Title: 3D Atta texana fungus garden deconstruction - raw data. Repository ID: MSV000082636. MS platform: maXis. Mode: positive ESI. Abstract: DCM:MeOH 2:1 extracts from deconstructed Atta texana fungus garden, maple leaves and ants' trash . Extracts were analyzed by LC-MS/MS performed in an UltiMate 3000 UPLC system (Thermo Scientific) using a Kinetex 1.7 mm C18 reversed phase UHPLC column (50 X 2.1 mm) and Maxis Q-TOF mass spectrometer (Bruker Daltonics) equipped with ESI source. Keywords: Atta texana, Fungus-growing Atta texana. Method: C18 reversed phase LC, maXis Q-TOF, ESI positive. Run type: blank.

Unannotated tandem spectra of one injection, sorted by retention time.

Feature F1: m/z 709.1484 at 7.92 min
109.0645 = 54
167.0496 = 63
191.1958 = 67
223.0693 = 56
225.0468 = 130
225.0764 = 97
246.2496 = 58
265.2518 = 58
285.0178 = 73
300.0627 = 102
301.0594 = 100
302.0607 = 53
355.0672 = 149
357.0627 = 75
358.0654 = 60
365.2401 = 57
409.0975 = 70
431.0929 = 67
432.1042 = 56
692.6008 = 55
707.4885 = 61
709.1484 = 999

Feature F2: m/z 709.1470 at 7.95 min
223.0641 = 75
224.0659 = 28
225.0429 = 89
226.0622 = 30
285.0094 = 21
286.0119 = 56
287.0084 = 34
297.0830 = 24
299.0623 = 38
300.0573 = 35
301.0605 = 62
303.0277 = 26
355.0661 = 99
356.0723 = 112
357.0673 = 125
358.0678 = 48
359.0649 = 29
360.0277 = 51
361.0314 = 36
373.0884 = 24
431.0941 = 31
709.1491 = 999

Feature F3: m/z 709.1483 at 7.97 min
163.1525 = 41
167.0585 = 63
203.1752 = 45
213.0078 = 48
223.0640 = 74
224.0526 = 50
225.0437 = 90
268.2204 = 40
286.0081 = 42
299.0760 = 63
300.0646 = 60
301.0562 = 72
355.0704 = 171
356.0652 = 47
357.0673 = 165
359.0250 = 104
360.0257 = 38
374.0843 = 61
429.0896 = 38
431.0823 = 99
691.1390 = 39
709.1472 = 999

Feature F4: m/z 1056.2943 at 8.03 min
167.0552 = 366
225.0443 = 274
239.0964 = 912
240.0976 = 183
281.0498 = 138
285.0104 = 186
295.1039 = 259
299.0622 = 940
300.0636 = 216
301.0645 = 154
355.0704 = 999
356.0680 = 289
357.0690 = 222
359.0273 = 362
360.0269 = 129
361.0229 = 133
369.1210 = 137
415.0348 = 165
429.0900 = 356
430.0937 = 117
431.0816 = 155
503.1068 = 141

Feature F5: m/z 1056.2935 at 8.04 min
167.0553 = 299
225.0412 = 515
226.0461 = 139
239.0948 = 999
281.0524 = 122
295.1002 = 146
299.0615 = 926
300.0612 = 237
301.0584 = 140
355.0694 = 928
356.0706 = 303
357.0663 = 215
359.0276 = 350
360.0281 = 119
369.1221 = 129
373.0756 = 167
415.0342 = 224
416.0399 = 172
417.0372 = 108
429.0888 = 250
503.1055 = 122
504.1096 = 111

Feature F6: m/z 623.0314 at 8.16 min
125.9920 = 51
287.9487 = 51
289.9416 = 77
290.9310 = 44
331.9567 = 100
333.9508 = 44
351.9603 = 106
353.9562 = 61
373.9633 = 45
393.9710 = 248
395.9635 = 69
413.9772 = 183
415.9713 = 136
455.9870 = 262
457.9879 = 72
475.9932 = 234
477.9893 = 384
540.0065 = 999
541.0112 = 141
558.0165 = 355
559.0184 = 57
623.0320 = 851

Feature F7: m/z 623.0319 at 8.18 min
125.9927 = 49
287.9484 = 64
289.9440 = 100
311.9468 = 51
329.9590 = 54
331.9549 = 149
351.9589 = 97
373.9604 = 61
393.9712 = 275
395.9646 = 55
413.9786 = 176
415.9738 = 148
455.9889 = 229
457.9828 = 63
475.9937 = 200
477.9894 = 449
478.9887 = 66
540.0054 = 999
541.0103 = 104
558.0172 = 288
559.0201 = 49
623.0312 = 878

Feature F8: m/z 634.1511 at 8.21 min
223.0637 = 42
224.0648 = 23
225.0593 = 39
226.0472 = 15
227.0405 = 25
285.0099 = 22
286.0097 = 21
287.0092 = 34
299.0618 = 29
300.0632 = 26
301.0608 = 48
302.0603 = 28
355.0693 = 22
356.0718 = 45
357.0681 = 91
358.0689 = 58
359.0651 = 31
360.0289 = 15
361.0280 = 22
362.0267 = 20
373.0989 = 16
634.1508 = 999

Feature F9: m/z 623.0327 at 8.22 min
223.0637 = 46
291.9397 = 57
299.0610 = 62
329.9630 = 54
331.9543 = 98
333.9510 = 52
351.9632 = 86
353.9574 = 52
355.0724 = 67
373.9684 = 47
393.9725 = 207
395.9690 = 56
413.9780 = 127
415.9742 = 126
455.9901 = 214
457.9847 = 59
475.9976 = 194
477.9901 = 350
540.0069 = 999
541.0109 = 98
558.0204 = 301
623.0340 = 854

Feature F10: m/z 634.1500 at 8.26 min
149.0459 = 51
167.0559 = 249
168.0516 = 54
223.0653 = 55
224.0643 = 41
225.0545 = 111
287.0084 = 77
299.0640 = 48
300.0653 = 94
301.0583 = 101
302.0675 = 64
303.0514 = 41
355.0704 = 89
356.0692 = 122
357.0696 = 196
358.0693 = 111
359.0294 = 53
359.0675 = 69
361.0217 = 47
362.0291 = 50
477.9985 = 47
634.1512 = 999

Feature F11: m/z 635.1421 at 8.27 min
151.0438 = 19
169.0586 = 18
192.0381 = 19
223.0637 = 38
225.0635 = 34
227.0440 = 24
248.1302 = 20
284.8289 = 22
287.2053 = 20
299.0793 = 32
306.0170 = 20
309.3280 = 20
355.0652 = 18
356.0766 = 30
359.0537 = 19
362.0266 = 19
384.9783 = 20
561.1778 = 17
633.1484 = 999
633.2106 = 81
633.3071 = 20
635.1485 = 348

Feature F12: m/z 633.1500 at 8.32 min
129.0541 = 66
149.1351 = 85
223.0638 = 210
225.0395 = 130
226.0472 = 77
227.0504 = 96
231.0865 = 62
283.0410 = 84
285.0129 = 140
286.0062 = 208
287.0033 = 62
288.0042 = 109
299.0670 = 212
301.0658 = 156
355.0710 = 128
356.0720 = 288
357.0687 = 201
359.0558 = 66
360.0168 = 71
417.9699 = 62
556.3622 = 75
633.1498 = 999

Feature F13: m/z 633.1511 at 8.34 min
115.0795 = 68
168.0540 = 50
183.0686 = 58
203.0923 = 44
209.0453 = 56
223.0625 = 72
224.0624 = 146
225.0620 = 91
227.0403 = 97
285.0036 = 46
287.0061 = 145
297.0878 = 58
299.0655 = 88
299.0960 = 44
300.0590 = 87
301.0605 = 60
311.0153 = 45
355.0846 = 59
357.0750 = 139
358.0691 = 85
373.1067 = 46
633.1481 = 999

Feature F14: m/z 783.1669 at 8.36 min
184.0735 = 999
185.0775 = 53
199.1614 = 25
223.0634 = 175
224.0657 = 54
225.0384 = 42
225.0605 = 52
226.0541 = 36
286.0102 = 37
299.0700 = 57
300.0605 = 44
301.0601 = 79
302.0599 = 33
344.9761 = 21
355.0706 = 145
356.0746 = 42
357.0687 = 119
358.0688 = 60
359.0325 = 90
429.0823 = 37
431.0782 = 21
783.1667 = 692

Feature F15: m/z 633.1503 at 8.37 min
191.1816 = 84
209.0356 = 107
223.0623 = 77
225.0469 = 92
225.0683 = 93
226.0434 = 67
283.0453 = 81
285.0121 = 141
286.0103 = 95
287.0094 = 112
299.0640 = 113
300.0614 = 75
301.0581 = 113
355.0650 = 88
356.0668 = 95
357.0645 = 176
358.0641 = 180
359.0693 = 118
361.0282 = 77
373.0910 = 97
631.1562 = 71
633.1535 = 999

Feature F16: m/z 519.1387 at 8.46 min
147.0654 = 26
149.0452 = 107
167.0559 = 371
168.0551 = 41
223.0616 = 155
225.0431 = 354
226.0432 = 53
239.0954 = 81
240.0948 = 32
281.0504 = 107
282.0506 = 37
283.0275 = 88
299.0614 = 999
300.0625 = 231
301.0616 = 92
326.9660 = 30
344.9768 = 214
345.9789 = 60
346.9756 = 37
359.0284 = 65
360.0298 = 32
415.0359 = 51

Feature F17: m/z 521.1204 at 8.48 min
149.0449 = 72
167.0542 = 185
168.0542 = 47
207.0312 = 51
223.0639 = 374
224.0642 = 84
225.0434 = 864
226.0440 = 164
227.0247 = 71
239.0961 = 43
281.0511 = 156
282.0526 = 45
283.0333 = 75
299.0620 = 999
300.0627 = 211
301.0582 = 126
344.9760 = 96
345.9761 = 44
346.9744 = 33
359.0306 = 51
415.0374 = 47
418.9972 = 79

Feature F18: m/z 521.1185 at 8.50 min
149.0466 = 97
151.0489 = 64
152.0416 = 68
167.0587 = 387
188.0188 = 71
207.0319 = 76
214.9878 = 62
223.0647 = 342
224.0644 = 76
225.0426 = 590
226.0439 = 228
227.0390 = 150
239.0872 = 77
259.9911 = 70
281.0524 = 116
284.0437 = 74
299.0634 = 999
300.0642 = 379
301.0636 = 117
344.9763 = 191
359.0272 = 75
416.0424 = 77

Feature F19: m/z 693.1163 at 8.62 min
98.0616 = 54
109.0638 = 54
109.1013 = 64
162.1313 = 65
167.0547 = 112
168.0559 = 51
169.0576 = 59
173.1330 = 65
187.1099 = 52
229.1235 = 58
309.1967 = 54
332.7870 = 76
346.2552 = 54
346.9784 = 61
355.3111 = 60
359.0497 = 77
422.0139 = 80
477.0047 = 55
478.0030 = 70
478.9541 = 67
651.1454 = 87
693.1191 = 999

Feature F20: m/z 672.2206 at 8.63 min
167.0562 = 999
168.0555 = 142
225.0429 = 366
226.0420 = 175
227.0408 = 157
239.0949 = 447
240.0962 = 158
241.0937 = 348
286.0104 = 163
287.0066 = 133
299.0631 = 291
300.0609 = 190
301.0603 = 185
341.0201 = 128
357.0736 = 169
359.0308 = 621
360.0291 = 545
361.0253 = 915
362.0284 = 405
418.9969 = 166
430.0937 = 183
431.0907 = 252

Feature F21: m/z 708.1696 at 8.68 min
223.0626 = 107
224.0676 = 75
225.0505 = 48
227.0418 = 45
285.0114 = 42
286.0081 = 59
287.0077 = 48
299.0620 = 101
300.0629 = 89
301.0632 = 95
302.0605 = 49
355.0714 = 133
356.0755 = 70
357.0677 = 170
358.0698 = 72
359.0305 = 67
359.0729 = 52
360.0285 = 65
361.0294 = 125
362.0285 = 50
431.0879 = 30
708.1702 = 999

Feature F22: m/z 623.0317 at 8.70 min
289.9424 = 57
290.9260 = 42
329.9605 = 44
331.9549 = 131
349.9679 = 46
351.9602 = 107
353.9599 = 49
373.9680 = 44
391.9762 = 44
393.9711 = 247
395.9671 = 47
413.9811 = 135
415.9715 = 165
455.9899 = 221
457.9842 = 59
475.9944 = 216
477.9906 = 390
540.0069 = 999
541.0121 = 108
558.0178 = 359
559.0225 = 42
623.0338 = 922

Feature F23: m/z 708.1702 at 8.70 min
223.0628 = 81
224.0643 = 59
225.0551 = 82
226.0464 = 36
226.0672 = 40
285.0039 = 37
287.0084 = 62
299.0675 = 67
300.0665 = 50
301.0614 = 102
302.0673 = 61
355.0648 = 41
356.0707 = 97
357.0649 = 153
358.0680 = 131
359.0307 = 48
359.0724 = 38
360.0342 = 54
361.0281 = 64
362.0257 = 40
432.0904 = 43
708.1693 = 999

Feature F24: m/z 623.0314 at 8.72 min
287.9468 = 48
289.9444 = 56
290.9282 = 42
329.9589 = 53
331.9539 = 130
351.9624 = 90
353.9539 = 67
371.9707 = 38
373.9642 = 44
393.9709 = 225
395.9669 = 39
413.9782 = 159
415.9724 = 110
455.9872 = 195
457.9828 = 72
475.9919 = 245
477.9890 = 402
478.9934 = 38
540.0062 = 999
541.0096 = 118
558.0173 = 325
623.0320 = 854

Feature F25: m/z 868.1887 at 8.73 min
167.0584 = 452
184.0824 = 100
239.0913 = 120
344.9784 = 131
419.0074 = 121
460.9634 = 106
478.9666 = 92
534.9836 = 131
591.2568 = 999
592.2624 = 369
593.2696 = 108
594.9333 = 163
595.9356 = 232
596.9347 = 179
608.9880 = 94
654.8904 = 97
670.9498 = 118
683.0157 = 174
684.0102 = 138
715.0089 = 113
717.0579 = 99
744.9721 = 217

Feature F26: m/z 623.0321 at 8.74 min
269.9377 = 53
287.9469 = 47
289.9430 = 67
311.9486 = 62
329.9600 = 54
331.9538 = 129
333.9461 = 56
351.9605 = 83
353.9546 = 57
393.9687 = 255
395.9663 = 64
413.9772 = 154
415.9728 = 126
455.9860 = 217
457.9822 = 73
475.9936 = 235
477.9891 = 398
540.0051 = 999
541.0069 = 131
558.0167 = 344
559.0208 = 50
623.0328 = 890

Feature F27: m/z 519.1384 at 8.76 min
149.0442 = 151
167.0565 = 907
168.0555 = 101
190.0687 = 77
225.0400 = 175
239.0947 = 207
267.0064 = 92
281.0532 = 116
283.0300 = 118
285.0287 = 77
299.0615 = 999
300.0647 = 112
301.0549 = 157
341.0161 = 93
342.9992 = 130
344.9734 = 431
345.9747 = 97
359.0269 = 722
360.0241 = 158
415.0342 = 146
416.0319 = 63
429.0892 = 65

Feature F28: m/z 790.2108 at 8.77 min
101.0601 = 147
149.0455 = 123
167.0561 = 533
171.0800 = 98
179.1774 = 103
183.1034 = 133
184.0744 = 999
201.1098 = 506
202.1148 = 98
223.0660 = 200
239.0938 = 100
313.2374 = 847
359.0332 = 134
401.2171 = 464
402.2301 = 98
481.2763 = 231
513.3366 = 209
535.3242 = 318
594.9365 = 169
596.9370 = 196
681.3866 = 468
682.3910 = 162

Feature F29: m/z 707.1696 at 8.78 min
127.1503 = 63
215.1855 = 77
225.0417 = 133
227.0350 = 90
235.1643 = 75
238.1095 = 65
283.0325 = 64
285.0074 = 94
286.0039 = 94
287.0139 = 124
299.0611 = 174
300.0585 = 329
355.0753 = 125
357.0736 = 168
358.0688 = 103
360.0306 = 123
371.1062 = 69
373.1033 = 67
432.0919 = 87
704.6581 = 85
705.1547 = 71
707.1745 = 999

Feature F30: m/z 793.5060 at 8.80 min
129.0591 = 81
132.9892 = 56
184.0714 = 160
223.0596 = 106
281.0404 = 58
285.0175 = 92
294.1745 = 62
299.0638 = 175
300.0588 = 62
355.0728 = 241
356.0748 = 76
357.0665 = 62
359.0320 = 72
367.1708 = 56
371.0967 = 57
385.2908 = 54
420.9980 = 53
454.3597 = 54
576.3486 = 50
623.3812 = 55
681.3799 = 91
793.5071 = 999

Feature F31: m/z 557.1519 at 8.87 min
223.0638 = 78
224.0657 = 89
225.0428 = 208
226.0444 = 135
227.0392 = 98
228.0395 = 37
241.0930 = 39
268.9991 = 35
285.0100 = 66
286.0141 = 47
287.0076 = 83
299.0618 = 148
300.0637 = 106
301.0591 = 257
302.0610 = 101
355.0677 = 36
356.0671 = 75
357.0696 = 136
358.0702 = 96
360.0290 = 35
361.0309 = 68
557.1505 = 999

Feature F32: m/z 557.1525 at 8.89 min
133.0867 = 64
167.0550 = 74
223.0631 = 79
225.0458 = 362
226.0414 = 195
227.0432 = 90
228.0282 = 59
268.0001 = 70
285.0234 = 73
286.0036 = 67
287.0123 = 160
288.0036 = 78
299.0596 = 247
300.0611 = 255
301.0565 = 299
304.0236 = 116
355.0711 = 74
356.0773 = 77
357.0722 = 191
358.0767 = 60
361.0377 = 64
557.1548 = 999

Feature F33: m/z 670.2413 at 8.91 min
149.0460 = 142
167.0555 = 999
168.0569 = 141
225.0423 = 405
226.0444 = 153
239.0953 = 765
240.0968 = 313
241.0932 = 174
281.0514 = 124
285.0125 = 260
299.0625 = 591
300.0622 = 119
301.0601 = 128
355.0716 = 437
356.0711 = 188
359.0264 = 253
360.0306 = 136
400.9818 = 123
418.9957 = 517
419.9969 = 230
420.9937 = 190
421.9922 = 150

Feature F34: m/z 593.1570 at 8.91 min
167.0553 = 292
221.0836 = 58
223.0643 = 211
225.0427 = 417
239.0953 = 366
240.0957 = 77
266.9988 = 138
281.0525 = 125
285.0097 = 674
286.0099 = 136
287.0092 = 86
299.0622 = 999
300.0634 = 183
301.0604 = 56
303.0221 = 149
344.9766 = 61
355.0702 = 639
356.0696 = 202
357.0660 = 74
373.0804 = 58
418.9947 = 183
419.9971 = 57

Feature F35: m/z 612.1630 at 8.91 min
167.0560 = 48
207.0317 = 35
223.0636 = 667
224.0647 = 118
225.0433 = 512
226.0432 = 106
227.0392 = 52
239.0947 = 26
267.0022 = 29
281.0511 = 108
285.0096 = 154
286.0085 = 38
287.0065 = 35
297.0826 = 81
299.0615 = 999
300.0623 = 255
301.0597 = 116
303.0212 = 51
355.0707 = 531
356.0721 = 162
357.0672 = 93
373.0807 = 67

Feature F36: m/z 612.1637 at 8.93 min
167.0560 = 111
223.0627 = 700
224.0659 = 137
225.0431 = 532
226.0426 = 128
227.0355 = 57
239.0947 = 50
281.0493 = 103
285.0088 = 222
286.0081 = 37
297.0818 = 62
298.0790 = 39
299.0619 = 999
300.0634 = 295
301.0632 = 102
303.0249 = 56
355.0710 = 462
356.0704 = 180
357.0700 = 126
358.0689 = 55
373.0805 = 51
418.9934 = 52

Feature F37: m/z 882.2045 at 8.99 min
167.0532 = 78
239.0945 = 65
299.0612 = 38
478.9612 = 50
479.9630 = 35
531.2363 = 151
548.2414 = 60
549.2502 = 110
559.2320 = 102
591.2588 = 999
594.9385 = 94
595.9327 = 44
596.9340 = 44
607.2545 = 88
608.2602 = 159
608.9851 = 49
609.2703 = 370
609.9856 = 39
668.9567 = 32
682.9976 = 36
685.0020 = 37
869.5590 = 54

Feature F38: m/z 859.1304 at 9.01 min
167.0544 = 189
175.1307 = 32
228.1697 = 32
299.0680 = 38
304.0090 = 40
355.0713 = 58
478.9753 = 48
534.2723 = 33
594.9434 = 51
595.9308 = 85
596.9316 = 88
598.9415 = 36
609.9943 = 36
610.9896 = 45
611.9919 = 46
613.9474 = 65
614.9457 = 41
618.9401 = 36
685.9902 = 48
857.2474 = 35
857.5529 = 95
859.1287 = 999

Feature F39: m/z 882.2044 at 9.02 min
167.0557 = 121
168.0551 = 38
239.0963 = 50
299.0591 = 28
418.9942 = 26
515.2420 = 25
531.2375 = 142
534.9667 = 26
548.2389 = 50
549.2477 = 107
558.2266 = 30
559.2305 = 66
590.2488 = 30
591.2585 = 999
592.2563 = 35
594.9357 = 67
595.9384 = 49
596.9307 = 30
607.2549 = 102
608.2642 = 142
609.2698 = 390
869.5634 = 77

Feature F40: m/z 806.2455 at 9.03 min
147.0650 = 162
149.0454 = 151
167.0571 = 508
223.0661 = 347
225.0423 = 208
239.0954 = 337
285.0123 = 204
299.0605 = 396
300.0648 = 180
355.0706 = 999
356.0684 = 228
357.0679 = 203
359.0272 = 422
360.0284 = 215
371.1004 = 425
372.1032 = 157
373.0891 = 121
429.0931 = 192
430.0824 = 164
541.1224 = 240
594.9246 = 264
595.9323 = 213

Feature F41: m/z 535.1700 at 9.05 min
149.0445 = 102
167.0561 = 931
168.0551 = 115
169.0483 = 81
221.0862 = 105
223.0650 = 401
225.0435 = 999
226.0457 = 122
227.0405 = 105
239.0973 = 664
267.0011 = 109
281.0506 = 136
282.2783 = 122
285.0107 = 568
299.0621 = 582
300.0643 = 166
303.0201 = 150
342.9974 = 79
345.9748 = 92
355.0704 = 459
356.0709 = 90
359.0275 = 246

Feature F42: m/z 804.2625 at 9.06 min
167.0555 = 457
223.0653 = 331
225.0426 = 254
239.0969 = 290
281.0502 = 143
285.0098 = 163
299.0610 = 999
300.0615 = 260
301.0605 = 163
355.0706 = 954
356.0714 = 289
357.0652 = 145
359.0269 = 576
360.0271 = 248
361.0251 = 158
371.1004 = 316
429.0883 = 250
430.0912 = 136
467.1007 = 201
541.1201 = 210
542.1193 = 133
543.1210 = 135

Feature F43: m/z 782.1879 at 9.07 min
167.0552 = 36
223.0631 = 84
224.0643 = 37
225.0602 = 49
285.0107 = 46
287.0084 = 39
299.0615 = 107
300.0621 = 82
301.0601 = 105
355.0693 = 136
356.0708 = 135
357.0668 = 203
358.0683 = 81
359.0286 = 72
359.0647 = 38
360.0275 = 59
361.0254 = 93
362.0265 = 33
371.1005 = 31
373.0975 = 48
431.0877 = 44
782.1875 = 999

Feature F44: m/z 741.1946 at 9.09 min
149.0446 = 111
167.0558 = 549
168.0564 = 82
225.0429 = 328
226.0445 = 67
239.0947 = 405
240.0960 = 81
281.0504 = 117
285.0070 = 140
299.0617 = 999
300.0623 = 286
301.0587 = 158
341.0173 = 74
344.9761 = 186
345.9725 = 58
355.0697 = 194
359.0286 = 599
360.0290 = 224
361.0228 = 87
405.3544 = 55
415.0370 = 188
429.0889 = 78

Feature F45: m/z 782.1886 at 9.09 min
167.0551 = 101
184.0747 = 103
223.0645 = 152
225.0568 = 83
285.0107 = 65
287.0054 = 67
299.0638 = 198
300.0616 = 122
301.0609 = 243
355.0676 = 250
356.0677 = 197
357.0689 = 385
358.0692 = 183
359.0276 = 102
359.0622 = 97
360.0303 = 97
361.0294 = 131
362.0235 = 73
373.0977 = 63
430.0908 = 65
431.0867 = 115
782.1866 = 999

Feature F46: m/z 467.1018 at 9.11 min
167.0545 = 16
191.0998 = 10
199.0734 = 11
224.0567 = 12
225.0409 = 16
225.0619 = 21
226.0454 = 25
227.0410 = 17
229.0445 = 10
267.9881 = 10
287.0042 = 17
299.0658 = 24
300.0555 = 10
301.0560 = 10
343.0132 = 13
359.0168 = 8
360.0470 = 14
361.0282 = 59
362.0292 = 16
363.0328 = 12
413.1442 = 10
467.1016 = 999

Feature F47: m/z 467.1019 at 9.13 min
160.1240 = 12
166.0665 = 14
167.0577 = 20
169.0531 = 16
223.0581 = 11
225.0418 = 12
227.0342 = 19
237.9924 = 11
241.1118 = 10
256.2741 = 11
286.0083 = 13
295.1530 = 10
301.0632 = 19
302.0531 = 10
343.0145 = 17
344.9928 = 12
346.0040 = 22
361.0251 = 18
362.0257 = 30
363.0424 = 13
465.2339 = 12
467.1034 = 999

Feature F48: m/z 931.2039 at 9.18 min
167.0573 = 125
223.0653 = 333
224.0651 = 65
225.0442 = 108
225.0607 = 85
298.0851 = 57
299.0620 = 208
300.0595 = 57
355.0711 = 457
356.0714 = 317
357.0708 = 250
358.0719 = 70
359.0291 = 129
360.0276 = 124
361.0311 = 93
371.1049 = 100
372.1015 = 63
373.0976 = 133
429.0931 = 206
430.0909 = 133
431.0889 = 142
931.2082 = 999

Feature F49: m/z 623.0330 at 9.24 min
269.9385 = 44
287.9496 = 47
289.9458 = 76
291.9434 = 50
329.9575 = 45
331.9524 = 136
351.9617 = 123
353.9561 = 53
373.9680 = 51
393.9702 = 227
395.9702 = 56
413.9784 = 141
415.9739 = 156
455.9874 = 210
457.9872 = 48
475.9929 = 229
477.9903 = 434
478.9902 = 44
540.0075 = 999
541.0071 = 130
558.0171 = 320
623.0328 = 892

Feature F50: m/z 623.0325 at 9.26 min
269.9360 = 52
287.9478 = 68
289.9436 = 77
329.9609 = 52
331.9542 = 148
349.9662 = 47
351.9636 = 119
353.9574 = 50
393.9703 = 234
395.9661 = 44
411.9827 = 58
413.9771 = 180
415.9743 = 134
455.9879 = 234
457.9813 = 59
475.9959 = 281
477.9910 = 402
478.9916 = 57
540.0079 = 999
541.0085 = 129
558.0189 = 357
623.0338 = 863

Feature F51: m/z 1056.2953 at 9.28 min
167.0557 = 218
225.0427 = 363
239.0952 = 823
240.0974 = 186
281.0539 = 114
295.1049 = 146
299.0627 = 828
300.0620 = 319
301.0597 = 202
355.0694 = 999
356.0720 = 422
357.0678 = 284
359.0279 = 332
360.0319 = 133
361.0279 = 139
373.0788 = 92
415.0376 = 134
419.0009 = 92
429.0917 = 330
430.0895 = 133
431.0866 = 129
503.1138 = 138

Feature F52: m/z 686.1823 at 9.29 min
167.0551 = 49
223.0632 = 739
224.0650 = 131
225.0433 = 499
226.0433 = 80
281.0519 = 105
282.2793 = 58
285.0104 = 239
297.0816 = 136
299.0615 = 999
300.0622 = 251
301.0587 = 126
303.0197 = 57
355.0690 = 815
356.0707 = 248
357.0672 = 143
359.0284 = 202
360.0284 = 63
371.0994 = 106
373.0792 = 75
429.0873 = 161
430.0887 = 55

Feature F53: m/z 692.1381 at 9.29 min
223.0644 = 50
224.0651 = 35
225.0579 = 49
226.0472 = 24
227.0407 = 22
285.0119 = 22
286.0114 = 16
287.0090 = 13
299.0620 = 61
300.0635 = 55
301.0594 = 86
302.0605 = 25
303.0583 = 12
355.0692 = 30
356.0712 = 42
357.0690 = 67
358.0684 = 39
359.0658 = 12
361.0269 = 21
431.0867 = 18
432.0870 = 15
692.1376 = 999

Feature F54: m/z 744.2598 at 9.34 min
167.0554 = 557
168.0565 = 170
169.0514 = 163
181.0712 = 317
223.0647 = 287
225.0449 = 317
237.0802 = 999
238.0824 = 508
239.0964 = 827
240.0986 = 172
241.0938 = 210
285.0093 = 288
286.0142 = 164
299.0617 = 709
300.0682 = 246
355.0693 = 679
356.0701 = 205
357.0729 = 176
359.0277 = 716
361.0252 = 163
371.1112 = 187
429.0901 = 272

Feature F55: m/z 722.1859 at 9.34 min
167.0558 = 161
223.0645 = 160
237.0795 = 653
238.0804 = 345
239.0767 = 475
240.0787 = 124
285.0096 = 157
287.0087 = 160
299.0630 = 247
300.0632 = 224
301.0620 = 299
302.0605 = 124
355.0720 = 245
356.0697 = 270
357.0690 = 539
358.0685 = 260
359.0281 = 251
359.0648 = 170
360.0306 = 247
361.0273 = 414
362.0291 = 248
722.1857 = 999

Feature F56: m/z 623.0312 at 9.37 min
274.9334 = 47
291.9374 = 43
299.0598 = 61
309.9529 = 42
311.9490 = 53
329.9590 = 47
331.9546 = 103
351.9563 = 71
353.9514 = 56
373.9626 = 57
393.9702 = 193
413.9763 = 157
415.9741 = 111
455.9860 = 222
457.9836 = 74
475.9915 = 182
477.9906 = 409
478.9963 = 43
540.0052 = 999
541.0104 = 124
558.0167 = 403
623.0325 = 906

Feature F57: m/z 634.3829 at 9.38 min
234.9393 = 174
235.9390 = 33
236.9409 = 13
252.9502 = 999
253.9508 = 157
254.9493 = 72
276.9851 = 102
277.9870 = 18
278.9847 = 12
294.9955 = 38
319.0384 = 16

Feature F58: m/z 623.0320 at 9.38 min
269.9376 = 46
287.9489 = 42
289.9438 = 79
290.9301 = 42
311.9498 = 40
329.9615 = 42
331.9556 = 132
351.9622 = 76
353.9532 = 43
393.9717 = 237
395.9673 = 56
413.9771 = 176
415.9732 = 141
455.9883 = 184
457.9810 = 59
475.9956 = 120
477.9898 = 376
478.9867 = 62
540.0044 = 859
541.0073 = 117
558.0157 = 295
623.0309 = 999

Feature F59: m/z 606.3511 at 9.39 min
125.1161 = 20
126.1577 = 22
139.0556 = 18
198.2207 = 22
209.1212 = 17
209.1632 = 19
221.0830 = 29
234.9398 = 168
235.9364 = 22
236.9330 = 29
252.9498 = 999
253.9494 = 157
254.9456 = 128
255.9538 = 24
276.9778 = 57
277.0020 = 36
279.1227 = 23
295.0021 = 49
299.0572 = 17
310.3032 = 17
337.0727 = 17
349.2332 = 17

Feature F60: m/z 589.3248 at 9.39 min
167.0553 = 43
191.1027 = 28
199.1352 = 39
203.1020 = 30
225.0387 = 30
231.1719 = 29
234.9391 = 160
235.9501 = 28
252.9496 = 999
253.9485 = 139
254.9484 = 135
257.9590 = 29
276.9847 = 31
277.9854 = 36
282.2846 = 29
587.5363 = 49
